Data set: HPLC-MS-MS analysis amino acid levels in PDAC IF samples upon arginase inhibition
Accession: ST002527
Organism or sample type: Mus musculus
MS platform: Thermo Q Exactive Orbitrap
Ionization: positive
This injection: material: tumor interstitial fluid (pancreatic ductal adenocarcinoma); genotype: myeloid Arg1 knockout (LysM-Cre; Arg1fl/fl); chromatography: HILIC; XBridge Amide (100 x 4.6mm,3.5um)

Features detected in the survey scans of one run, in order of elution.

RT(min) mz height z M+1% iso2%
7.02 230.9162 5.6e4 - - -
7.02 271.0922 5.6e4 - - -
7.02 304.2112 5.4e4 - - -
7.02 137.0114 5.2e4 - - -
7.02 176.1280 5.0e4 - - -
7.02 363.1613 3.1e4 - - -
7.05 100.1120 4.9e5 - - -
7.05 156.9838 1.8e5 - - -
7.05 211.9840 1.3e5 - - -
7.05 358.2063 1.1e5 - - -
7.05 168.9605 9.4e4 - - -
7.05 158.9806 5.3e4 - - -
7.05 218.0819 3.9e4 - - -
7.07 244.1540 5.3e5 1 12 -
7.07 181.0526 8.0e4 - - -
7.07 350.1801 2.9e4 - - -
7.09 411.1170 1.3e5 1 15 -
7.09 140.0702 2.9e4 - - -
7.12 116.1069 2.4e5 1 6 -
7.12 166.1225 6.1e4 - - -
7.12 196.0635 6.0e4 - - -
7.12 155.1178 3.1e4 - - -
7.12 225.1954 2.8e4 - - -
7.15 228.0977 1.1e5 1 11 -
7.15 314.1803 8.1e4 - - -
7.17 232.1662 1.8e5 1 13 -
7.17 232.1635 1.7e5 1 13 -
7.17 233.1526 1.3e5 - - -
7.17 232.1384 6.8e4 - - -
7.17 232.1730 4.4e4 - - -
7.17 232.1132 3.3e4 - - -
7.17 232.1316 2.9e4 - - -
7.20 173.0807 2.6e5 - - -
7.20 338.0495 2.6e5 - - -
7.20 340.0466 1.8e5 - - -
7.20 177.0434 1.7e5 - - -
7.20 179.0403 1.5e5 - - -
7.20 336.0526 1.4e5 - - -
7.20 285.0466 8.2e4 - - -
7.20 342.0437 6.7e4 - - -
7.20 283.0496 5.1e4 - - -
7.20 287.0437 5.0e4 - - -
7.20 181.0366 4.9e4 - - -
7.20 310.1310 3.9e4 - - -
7.20 162.1122 3.7e4 - - -
7.20 85.0285 3.6e4 - - -
7.20 339.0474 2.9e4 - - -
7.23 232.1444 1.6e5 1 13 -
7.23 120.0687 1.1e5 - - -
7.23 387.2133 8.1e4 - - -
7.23 102.1277 3.9e4 - - -
7.25 130.0498 7.5e5 - - -
7.25 158.0810 2.5e5 - - -
7.25 159.0763 2.0e5 - - -
7.25 173.0918 1.5e5 - - -
7.25 171.0763 9.8e4 - - -
7.25 135.0665 8.5e4 - - -
7.25 127.0501 5.5e4 - - -
7.25 146.0268 3.6e4 - - -
7.27 144.0654 3.6e5 - - -
7.27 112.0504 3.0e5 - - -
7.27 186.1122 2.7e5 1 11 -
7.27 191.0482 2.2e5 - - -
7.27 204.0865 1.5e5 - - -
7.27 148.0603 1.3e5 - - -
7.27 147.0762 1.2e5 - - -
7.27 159.0510 9.4e4 - - -
7.27 176.0375 7.3e4 - - -
7.27 253.1281 7.0e4 - - -
7.27 192.1263 6.7e4 - - -
7.27 204.1229 6.5e4 - - -
7.27 188.0916 5.1e4 - - -
7.27 162.0759 4.2e4 - - -
7.27 161.0920 4.0e4 - - -
7.27 91.0519 3.5e4 - - -
7.27 364.1957 3.2e4 - - -
7.30 138.0428 6.8e5 - - -
7.30 219.0794 4.0e5 - - -
7.30 270.0848 3.4e5 - - -
7.30 169.0606 2.2e5 - - -
7.30 138.0340 2.2e5 - - -
7.30 205.0853 1.9e5 - - -
7.30 178.0720 1.8e5 - - -
7.30 270.1543 1.7e5 - - -
7.30 222.0968 1.6e5 - - -
7.30 106.0862 1.6e5 - - -
7.30 172.0967 1.6e5 - - -
7.30 130.0612 1.4e5 - - -
7.30 88.0215 1.2e5 - - -
7.30 285.0826 1.2e5 - - -
7.30 123.1166 1.1e5 - - -
7.30 190.1070 9.9e4 - - -
7.30 175.0536 7.6e4 - - -
7.30 174.1126 7.3e4 - - -
7.30 186.0757 6.0e4 - - -
7.30 152.0566 5.5e4 - - -
7.30 319.0800 4.7e4 - - -
7.32 444.1934 6.7e5 - - -
7.32 434.1661 4.9e5 - - -
7.32 190.1436 3.3e5 - - -
